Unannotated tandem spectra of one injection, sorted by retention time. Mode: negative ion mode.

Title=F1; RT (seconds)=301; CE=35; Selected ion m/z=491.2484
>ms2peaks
(90.9526, 68) (100.9329, 922) (115.9200, 416) (146.0401, 80)
(158.8371, 93) (158.9745, 1000) (287.8103, 89) (331.2662, 152)
(335.8042, 76) (445.3507, 197) (469.9436, 76)

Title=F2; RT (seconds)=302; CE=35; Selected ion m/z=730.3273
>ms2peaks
(100.9335, 537) (111.8449, 254) (115.9207, 495) (117.9742, 226)
(135.0702, 199) (158.9754, 680) (171.9896, 232) (229.8202, 238)
(462.2873, 740) (552.3380, 850) (594.3857, 715) (625.1418, 273)
(684.4330, 1000)

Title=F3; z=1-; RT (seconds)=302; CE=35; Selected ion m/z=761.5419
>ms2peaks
(91.0703, 40) (98.0232, 42) (98.8553, 46) (98.9891, 46)
(109.1419, 43) (168.0420, 114) (235.2013, 69) (331.2441, 94)
(407.0339, 100) (555.1761, 100) (565.6840, 89) (568.2368, 92)
(576.6795, 85) (656.7202, 85) (670.8867, 88) (684.4006, 106)
(701.5205, 1000)

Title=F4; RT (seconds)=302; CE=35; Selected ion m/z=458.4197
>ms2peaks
(90.0091, 248) (100.9330, 1000) (115.9199, 968) (120.0239, 248)
(158.9747, 936) (169.1779, 227) (186.9285, 391) (253.9289, 249)
(254.9154, 323) (322.8444, 226) (375.1454, 312) (412.2423, 276)

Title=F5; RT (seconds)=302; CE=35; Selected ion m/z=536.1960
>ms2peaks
(78.0165, 406) (78.9840, 378) (81.9277, 336) (143.1286, 467)
(185.9201, 375) (225.9984, 802) (274.7624, 425) (332.9094, 387)
(358.0946, 1000) (368.2869, 363) (386.7827, 369) (490.1906, 581)
(507.5422, 418) (527.6492, 467)

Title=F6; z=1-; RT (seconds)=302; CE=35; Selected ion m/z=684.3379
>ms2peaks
(106.8747, 263) (112.9849, 1000) (113.1551, 274) (165.0885, 261)
(167.0255, 287) (172.8928, 287) (215.2655, 285) (219.9985, 281)
(388.3315, 294) (461.7000, 296) (506.3196, 590) (589.4452, 292)
(639.5783, 344)

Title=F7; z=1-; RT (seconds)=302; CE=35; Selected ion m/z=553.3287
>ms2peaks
(90.8591, 512) (100.9330, 896) (115.9196, 538) (156.8677, 508)
(158.9751, 1000) (228.2437, 628) (244.9718, 576) (311.7530, 537)
(312.8313, 590) (548.4359, 537)

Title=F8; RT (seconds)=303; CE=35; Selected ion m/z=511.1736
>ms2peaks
(102.9563, 546) (111.8450, 188) (112.9851, 319) (238.9305, 405)
(260.8816, 294) (306.9183, 219) (333.0719, 1000) (342.8011, 225)
(358.6793, 240) (406.2233, 235) (465.1676, 615)

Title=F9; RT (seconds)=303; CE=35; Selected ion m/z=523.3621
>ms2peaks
(88.0553, 706) (100.9330, 705) (112.9850, 994) (135.9621, 757)
(147.1746, 616) (189.0992, 706) (469.2097, 1000) (493.5786, 791)
(517.6965, 786)

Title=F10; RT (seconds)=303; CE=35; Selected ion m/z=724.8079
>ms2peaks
(85.9741, 426) (112.9856, 1000) (165.0773, 449) (242.0111, 558)
(248.8992, 499) (295.0151, 540) (316.6620, 508) (316.9470, 713)
(323.9968, 464) (363.3807, 582) (629.7939, 533) (630.9130, 518)

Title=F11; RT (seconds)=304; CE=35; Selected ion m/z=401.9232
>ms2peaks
(86.1120, 302) (113.0880, 307) (129.9749, 1000) (135.8575, 285)
(165.0161, 344) (360.3533, 348)

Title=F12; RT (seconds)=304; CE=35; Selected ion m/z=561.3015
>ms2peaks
(89.9726, 321) (112.9849, 1000) (343.6754, 304) (376.8735, 282)
(499.4857, 408)

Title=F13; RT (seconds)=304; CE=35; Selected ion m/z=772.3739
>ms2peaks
(100.9330, 625) (103.9000, 188) (115.9201, 629) (115.9416, 234)
(135.9987, 220) (158.9743, 1000) (171.1135, 319) (197.1430, 302)
(199.9470, 261) (264.2365, 301) (361.9887, 315) (462.2847, 808)
(558.5253, 367) (594.3785, 866) (615.6089, 311) (684.1997, 307)
(702.3814, 362)

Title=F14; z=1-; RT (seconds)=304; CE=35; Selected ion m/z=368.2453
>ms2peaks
(126.9745, 144) (183.0490, 155) (199.0443, 244) (224.0760, 601)
(232.0821, 165) (248.8521, 155) (296.0965, 814) (324.0912, 1000)

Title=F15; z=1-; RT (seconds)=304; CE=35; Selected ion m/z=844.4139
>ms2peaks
(100.9329, 518) (119.9166, 486) (127.0319, 672) (142.1856, 604)
(152.0511, 591) (158.9743, 1000) (185.8098, 727) (225.9288, 662)
(335.2857, 697) (372.3024, 781) (733.6211, 901)

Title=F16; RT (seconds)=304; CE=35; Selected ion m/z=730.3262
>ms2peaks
(89.0396, 117) (100.9335, 271) (110.8929, 123) (115.9208, 381)
(127.0318, 125) (135.0006, 136) (145.9209, 110) (146.1162, 113)
(158.9755, 278) (215.7728, 146) (218.8673, 122) (384.0721, 121)
(384.2188, 131) (413.2274, 132) (462.2881, 676) (506.1758, 144)
(552.3388, 767) (594.3851, 625) (661.6166, 141) (684.4361, 1000)

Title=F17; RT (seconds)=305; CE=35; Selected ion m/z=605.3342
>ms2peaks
(100.9330, 1000) (112.9850, 244) (115.9200, 593) (129.1053, 130)
(158.9746, 957) (279.1420, 135) (484.5006, 143) (492.9460, 121)

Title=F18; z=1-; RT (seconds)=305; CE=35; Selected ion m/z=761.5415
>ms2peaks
(104.8848, 61) (168.0421, 168) (304.0195, 115) (413.3277, 133)
(475.3157, 118) (701.5218, 1000) (734.8579, 119) (745.7656, 132)

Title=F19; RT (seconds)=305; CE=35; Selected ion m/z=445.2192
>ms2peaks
(68.9951, 346) (104.9532, 63) (112.9848, 1000) (210.0648, 49)
(217.8993, 47) (223.2713, 56) (240.9275, 57) (322.7191, 51)
(398.7070, 49) (430.8368, 59)

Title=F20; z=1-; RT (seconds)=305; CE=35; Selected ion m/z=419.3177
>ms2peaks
(89.0237, 1000) (100.9038, 248) (121.0343, 245) (148.9557, 643)
(176.8461, 229) (265.8888, 297) (284.9294, 290) (357.2808, 315)

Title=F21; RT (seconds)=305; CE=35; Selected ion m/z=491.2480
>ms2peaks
(72.9489, 93) (72.9544, 97) (75.0399, 87) (88.8872, 96)
(95.1313, 90) (100.9329, 1000) (112.9847, 114) (115.9200, 552)
(138.0059, 93) (158.9745, 791) (222.7670, 98) (279.2791, 79)
(286.8700, 101) (331.2655, 337) (445.3511, 356)

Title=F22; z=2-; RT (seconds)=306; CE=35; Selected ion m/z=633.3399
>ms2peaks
(121.7378, 126) (121.7429, 140) (137.7336, 155) (139.4106, 160)
(147.2903, 304) (147.2992, 408) (147.3075, 771) (147.3183, 574)
(147.3266, 344) (147.3367, 275) (147.3708, 178) (160.2972, 173)
(173.4000, 446) (173.4092, 1000) (177.4134, 211) (188.7172, 204)
(268.4336, 197) (296.6404, 203) (308.5858, 224) (309.3516, 201)
(470.3988, 246) (727.0449, 228) (764.5412, 211) (765.0624, 212)
(765.4482, 208) (803.3964, 205)

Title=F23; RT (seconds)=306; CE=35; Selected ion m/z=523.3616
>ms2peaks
(105.8601, 1000) (180.0144, 654) (257.7118, 806) (341.1909, 698)

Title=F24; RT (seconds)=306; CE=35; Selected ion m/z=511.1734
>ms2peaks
(73.0055, 251) (102.9561, 965) (112.9854, 485) (127.0908, 237)
(136.1597, 270) (219.7958, 215) (238.9297, 501) (260.8812, 394)
(306.9172, 505) (315.0595, 283) (333.0719, 1000) (343.2856, 253)
(385.8228, 260) (400.4366, 267) (455.2554, 267) (465.1680, 736)

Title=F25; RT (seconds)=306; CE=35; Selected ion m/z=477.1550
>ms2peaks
(96.9654, 196) (132.0205, 172) (332.1049, 165) (380.1383, 158)
(477.1549, 1000)

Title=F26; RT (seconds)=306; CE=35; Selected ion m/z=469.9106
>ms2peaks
(129.9749, 1000) (173.1382, 392) (185.1992, 424) (192.9132, 437)
(295.0222, 439) (304.0935, 431)

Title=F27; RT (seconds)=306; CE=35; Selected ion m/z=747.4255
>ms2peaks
(91.1080, 476) (92.8996, 376) (94.9995, 396) (98.1014, 387)
(102.1105, 479) (103.8633, 474) (117.0008, 645) (131.9989, 589)
(159.0563, 737) (230.9312, 777) (263.0572, 844) (298.8598, 791)
(539.6254, 1000) (587.2313, 787) (665.3693, 864)

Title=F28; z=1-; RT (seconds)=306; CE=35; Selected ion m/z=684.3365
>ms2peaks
(112.9847, 1000) (117.1597, 287) (134.9421, 275) (145.9427, 304)
(179.0961, 301) (202.9570, 338) (366.0186, 351) (416.0366, 395)
(441.0708, 311) (506.3199, 692) (581.3618, 321) (638.4175, 474)

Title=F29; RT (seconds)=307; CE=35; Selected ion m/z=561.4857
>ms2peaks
(77.0590, 169) (112.9850, 601) (167.9299, 183) (320.9338, 174)
(366.4180, 194) (432.9916, 165) (437.9965, 180) (442.7998, 181)
(499.4862, 273) (509.1114, 182) (543.4735, 268) (561.4863, 1000)

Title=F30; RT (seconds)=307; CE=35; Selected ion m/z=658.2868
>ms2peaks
(86.1197, 38) (100.9329, 49) (104.0019, 33) (158.9746, 78)
(263.9027, 38) (375.2376, 146) (377.3088, 36) (462.2841, 97)
(480.2952, 1000) (552.9804, 39) (612.3915, 686)

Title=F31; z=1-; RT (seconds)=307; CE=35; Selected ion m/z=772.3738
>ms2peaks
(100.9329, 667) (115.9199, 475) (151.8349, 276) (158.9745, 690)
(169.0644, 270) (169.2107, 343) (195.9814, 368) (212.0015, 309)
(288.1636, 338) (352.3882, 375) (453.4343, 342) (462.2847, 528)
(464.7092, 353) (565.6646, 447) (578.2950, 401) (589.4084, 392)
(594.3795, 1000) (688.1835, 370) (726.4803, 956) (764.6573, 420)

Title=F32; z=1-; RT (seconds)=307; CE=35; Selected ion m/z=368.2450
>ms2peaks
(123.8396, 182) (142.8152, 177) (143.8185, 168) (173.0194, 169)
(183.0497, 218) (183.0595, 207) (199.0447, 413) (208.0523, 191)
(224.0758, 975) (296.0969, 710) (305.7498, 208) (324.0919, 1000)

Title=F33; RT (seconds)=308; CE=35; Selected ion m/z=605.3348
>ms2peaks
(95.9432, 140) (100.9330, 988) (115.9198, 394) (116.8517, 154)
(158.9746, 1000) (270.2789, 151) (512.2972, 171) (538.8774, 201)

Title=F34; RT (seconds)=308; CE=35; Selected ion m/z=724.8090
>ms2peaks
(112.9854, 666) (142.8562, 509) (186.9738, 527) (229.0048, 458)
(248.8998, 1000) (379.2634, 459) (409.3762, 476) (515.6674, 463)
(567.4380, 467) (592.1890, 463)

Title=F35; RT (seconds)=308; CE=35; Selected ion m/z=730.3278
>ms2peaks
(82.0403, 198) (100.9337, 554) (115.9209, 275) (158.9755, 271)
(321.0140, 190) (358.3194, 198) (462.2877, 775) (467.7903, 236)
(552.3380, 862) (588.5864, 228) (594.3853, 515) (682.4459, 215)
(684.4370, 1000)

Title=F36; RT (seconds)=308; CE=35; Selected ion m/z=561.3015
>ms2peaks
(93.1035, 430) (96.9843, 493) (112.9849, 1000) (154.0346, 449)
(182.8503, 465) (298.1244, 540) (499.4869, 778)

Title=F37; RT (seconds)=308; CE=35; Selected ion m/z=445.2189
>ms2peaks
(68.9952, 504) (102.9084, 71) (104.9532, 95) (110.9903, 62)
(111.0605, 70) (112.9849, 1000) (240.8158, 61) (240.9275, 76)
(306.2575, 63) (379.7492, 66) (379.9405, 64) (380.3655, 71)

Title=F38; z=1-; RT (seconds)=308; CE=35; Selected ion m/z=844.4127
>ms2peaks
(100.9329, 656) (107.9824, 498) (140.9819, 648) (158.9743, 1000)
(208.1197, 807) (212.1754, 758) (316.0728, 895) (552.4707, 888)

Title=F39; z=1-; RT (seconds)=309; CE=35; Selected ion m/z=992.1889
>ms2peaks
(98.9616, 551) (99.0667, 466) (100.9331, 673) (115.9197, 652)
(124.8395, 655) (139.0623, 674) (144.8797, 700) (190.2081, 781)
(270.8608, 1000) (285.3481, 930)

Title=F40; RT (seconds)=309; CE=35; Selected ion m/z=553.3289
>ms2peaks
(74.0824, 421) (84.1050, 479) (89.9424, 529) (158.9745, 1000)
(257.7266, 483) (393.2631, 455)

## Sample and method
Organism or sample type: Homo sapiens
MS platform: Obitrap ID-X Tribrid
Sample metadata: time: 2-10 days (fresh, pre-placement); clinical group: deceased body donor; decomposition stage: Fresh; material: tibial bone; method: HILIC, negative ESI, metabolomics
Dataset: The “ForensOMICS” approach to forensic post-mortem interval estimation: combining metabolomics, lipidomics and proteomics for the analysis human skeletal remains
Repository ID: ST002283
